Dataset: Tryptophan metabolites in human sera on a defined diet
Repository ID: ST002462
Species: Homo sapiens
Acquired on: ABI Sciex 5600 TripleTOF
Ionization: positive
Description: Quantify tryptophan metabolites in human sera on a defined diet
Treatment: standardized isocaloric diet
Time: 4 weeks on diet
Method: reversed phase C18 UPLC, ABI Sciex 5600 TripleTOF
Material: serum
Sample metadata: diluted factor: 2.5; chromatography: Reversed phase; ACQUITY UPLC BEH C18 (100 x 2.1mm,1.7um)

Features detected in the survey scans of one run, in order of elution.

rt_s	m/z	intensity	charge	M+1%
810	465.367	5.6e2	2	66
810	407.830	5.6e2	2	64
810	414.287	5.3e2	-	-
810	366.305	4.8e2	-	-
810	199.190	4.3e2	-	-
810	299.294	4.3e2	-	-
810	347.262	4.1e2	-	-
810	323.259	3.8e2	-	-
810	235.233	3.8e2	-	-
810	251.229	3.5e2	-	-
810	329.309	3.3e2	-	-
810	329.279	2.6e2	-	-
810	447.329	2.3e2	-	-
810	321.245	1.8e2	-	-
810	421.275	1.7e2	-	-
812	273.143	1.3e3	-	-
812	251.193	1.1e3	-	-
812	373.319	8.9e2	-	-
812	464.373	8.5e2	-	-
812	313.288	8.0e2	-	-
812	375.334	8.0e2	-	-
812	430.351	7.2e2	-	-
812	211.134	7.0e2	-	-
812	159.154	5.6e2	-	-
812	351.259	5.1e2	-	-
812	344.357	4.5e2	-	-
812	371.406	4.0e2	-	-
812	366.778	3.6e2	-	-
812	297.278	3.5e2	-	-
812	458.369	2.7e2	-	-
812	445.346	2.6e2	-	-
812	385.813	2.6e2	-	-
812	371.147	2.1e2	-	-
812	161.148	1.8e2	-	-
812	338.310	1.8e2	-	-
814	429.340	1.3e3	-	-
814	245.254	1.1e3	-	-
814	293.245	8.7e2	-	-
814	335.262	4.9e2	-	-
814	275.231	4.9e2	-	-
814	460.352	4.5e2	-	-
814	276.264	3.5e2	-	-
817	497.335	9.4e2	-	-
817	289.286	8.4e2	-	-
817	364.327	7.8e2	1	37
817	277.248	5.1e2	-	-
817	363.227	4.4e2	-	-
817	423.406	4.3e2	-	-
817	368.289	3.1e2	-	-
817	324.328	3.0e2	-	-
817	455.429	2.7e2	-	-
817	403.406	2.5e2	-	-
817	467.432	2.4e2	-	-
819	365.237	1.1e3	-	-
819	441.354	7.9e2	-	-
819	366.342	7.7e2	-	-
819	223.194	6.8e2	-	-
819	497.373	6.0e2	-	-
819	207.196	5.3e2	-	-
819	367.290	5.0e2	-	-
819	451.440	4.4e2	-	-
819	394.314	4.1e2	-	-
819	344.263	3.8e2	-	-
819	255.225	3.7e2	-	-
819	475.436	3.2e2	-	-
819	356.336	3.1e2	-	-
819	326.345	2.9e2	-	-
819	349.227	2.9e2	-	-
819	405.315	2.9e2	-	-
819	272.296	2.7e2	-	-
819	363.296	2.6e2	-	-
819	401.276	2.0e2	-	-
819	393.313	2.0e2	-	-
819	329.812	1.5e2	-	-
821	361.316	1.0e3	-	-
821	417.350	9.0e2	-	-
821	494.893	7.9e2	-	-
821	469.896	5.7e2	-	-
821	491.910	5.6e2	-	-
821	427.330	3.1e2	-	-
823	451.322	1.3e3	-	-
823	431.353	1.2e3	-	-
823	226.205	1.1e3	-	-
823	419.368	1.0e3	1	35
823	349.329	1.0e3	-	-
823	397.359	9.7e2	-	-
823	412.284	8.4e2	-	-
823	221.199	7.8e2	-	-
823	212.188	7.0e2	-	-
823	339.325	6.8e2	2	27
823	197.174	6.5e2	-	-
823	230.200	5.9e2	-	-
823	179.161	5.9e2	-	-
823	447.879	5.4e2	-	-
823	327.254	5.3e2	-	-
823	437.320	5.3e2	-	-
823	266.204	5.1e2	-	-
823	425.861	4.1e2	-	-
823	382.488	3.8e2	-	-
823	193.179	3.0e2	-	-
823	203.186	2.9e2	-	-
823	209.176	2.9e2	-	-
823	368.355	2.2e2	-	-
823	198.207	2.1e2	-	-
823	391.295	1.5e2	-	-
826	428.339	1.3e3	2	56
826	257.204	1.3e3	-	-
826	327.117	1.1e3	-	-
826	244.219	1.0e3	-	-
826	417.819	9.9e2	2	50
826	406.324	8.6e2	-	-
826	399.368	4.1e2	-	-
826	175.166	2.9e2	-	-
826	246.258	2.7e2	-	-
826	357.346	2.5e2	-	-
826	416.330	2.5e2	-	-
828	460.341	1.1e3	-	-
828	237.211	4.5e2	-	-
830	415.371	1.1e3	-	-
830	186.168	4.3e2	-	-
833	347.332	1.2e3	-	-
833	455.357	1.2e3	-	-
833	255.261	9.8e2	-	-
833	467.416	9.7e2	-	-
833	170.135	9.7e2	-	-
833	210.134	8.2e2	-	-
833	237.248	7.7e2	-	-
833	414.838	5.9e2	-	-
833	153.106	5.1e2	-	-
833	413.390	4.2e2	-	-
833	271.221	4.1e2	-	-
833	222.173	4.0e2	-	-
833	272.254	3.3e2	-	-
833	135.094	3.2e2	-	-
833	411.389	3.1e2	-	-
833	317.249	2.9e2	-	-
833	341.347	2.8e2	-	-
833	125.107	2.4e2	-	-
833	107.095	1.9e2	-	-
833	389.319	1.7e2	-	-
833	213.208	1.4e2	-	-
833	344.273	1.3e2	-	-
835	373.285	1.2e3	2	35
835	306.277	8.4e2	-	-
835	284.293	7.0e2	-	-
835	415.330	6.4e2	-	-
835	441.352	6.3e2	-	-
835	384.309	5.7e2	-	-
835	449.419	5.4e2	-	-
835	486.027	5.2e2	-	-
835	351.328	5.2e2	2	38
835	495.468	4.9e2	-	-
835	333.243	4.0e2	-	-
835	322.275	4.0e2	-	-
835	436.397	3.8e2	-	-
835	337.278	3.8e2	-	-
835	345.320	3.5e2	-	-
835	254.275	3.4e2	-	-
835	393.269	3.4e2	-	-
835	473.415	3.4e2	-	-
835	349.831	3.2e2	-	-
835	371.208	3.0e2	-	-
835	349.276	2.6e2	-	-
835	343.173	2.5e2	-	-
835	169.139	2.2e2	-	-
835	145.136	2.1e2	-	-
835	355.155	1.3e2	-	-
837	307.299	1.0e3	-	-
837	278.280	9.8e2	-	-
837	379.256	8.8e2	-	-
837	313.311	6.1e2	-	-
837	184.093	6.0e2	-	-
837	335.260	6.0e2	-	-
837	322.311	4.4e2	-	-
837	440.414	4.3e2	-	-
837	469.697	2.8e2	-	-
837	294.245	2.5e2	-	-
837	289.286	2.4e2	-	-
837	379.351	1.8e2	-	-
840	80.055	5.1e2	-	-
840	188.148	4.5e2	-	-
840	108.090	4.2e2	-	-
840	355.330	2.7e2	-	-
840	91.061	1.7e2	-	-
840	156.126	1.3e2	-	-
842	241.207	1.3e3	-	-
842	469.385	4.8e2	-	-
842	308.300	4.1e2	-	-
842	253.205	2.2e2	-	-
842	227.225	1.3e2	-	-
842	267.262	1.2e2	-	-
844	67.033	1.1e3	-	-
844	257.205	8.3e2	-	-
844	454.885	5.9e2	2	78
844	52.021	5.7e2	-	-
844	253.244	5.0e2	-	-
844	55.045	4.6e2	-	-
844	329.311	4.3e2	-	-
844	433.377	4.0e2	-	-
844	463.401	3.5e2	-	-
